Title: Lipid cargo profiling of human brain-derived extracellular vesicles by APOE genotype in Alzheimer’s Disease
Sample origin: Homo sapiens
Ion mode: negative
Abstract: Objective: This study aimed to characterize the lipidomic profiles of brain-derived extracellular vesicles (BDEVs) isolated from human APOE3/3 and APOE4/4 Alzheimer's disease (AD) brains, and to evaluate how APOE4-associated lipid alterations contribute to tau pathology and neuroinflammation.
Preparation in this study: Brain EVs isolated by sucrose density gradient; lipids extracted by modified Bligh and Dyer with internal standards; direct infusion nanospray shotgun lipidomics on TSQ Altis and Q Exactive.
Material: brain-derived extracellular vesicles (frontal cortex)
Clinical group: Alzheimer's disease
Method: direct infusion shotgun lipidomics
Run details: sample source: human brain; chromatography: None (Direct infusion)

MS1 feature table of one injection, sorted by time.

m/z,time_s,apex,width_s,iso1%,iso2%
915.645,103,4.7e4,3,-,-
733.260,103,4.1e4,10,-,-
912.526,103,4.1e4,6,-,-
873.535,103,3.8e4,3,-,-
601.462,104,4.7e4,6,-,-
583.289,104,4.3e4,16,-,-
853.510,105,4.7e4,15,-,-
564.586,105,4.1e4,4,-,-
559.144,105,4.1e4,7,-,-
573.332,105,3.8e4,3,-,-
805.504,105,3.5e4,7,-,-
758.501,106,4.7e4,4,-,-
589.499,106,4.4e4,12,-,-
752.562,106,4.4e4,5,-,-
624.956,106,4.3e4,3,-,-
867.597,106,4.7e4,22,-,-
841.543,106,3.6e4,4,-,-
701.533,107,4.8e4,5,-,-
947.517,107,4.7e4,7,-,-
807.539,108,4.5e4,6,-,-
604.363,108,3.4e4,6,-,-
808.513,109,4.7e4,21,-,-
821.537,109,4.5e4,5,-,-
648.390,109,4.3e4,7,-,-
644.961,109,4.1e4,12,-,-
930.503,109,4.1e4,13,-,-
930.637,109,3.5e4,6,-,-
981.558,109,4.0e4,6,-,-
698.472,109,3.8e4,3,-,-
777.566,110,4.8e4,14,-,-
855.525,110,4.2e4,20,-,-
795.574,110,4.1e4,4,-,-
819.521,110,3.9e4,8,-,-
599.322,111,4.5e4,6,-,-
852.540,111,3.9e4,3,-,-
591.405,111,3.8e4,10,-,-
580.965,111,4.4e4,5,-,-
874.511,111,3.4e4,4,-,-
879.610,112,4.3e4,9,-,-
831.524,112,3.8e4,8,-,-
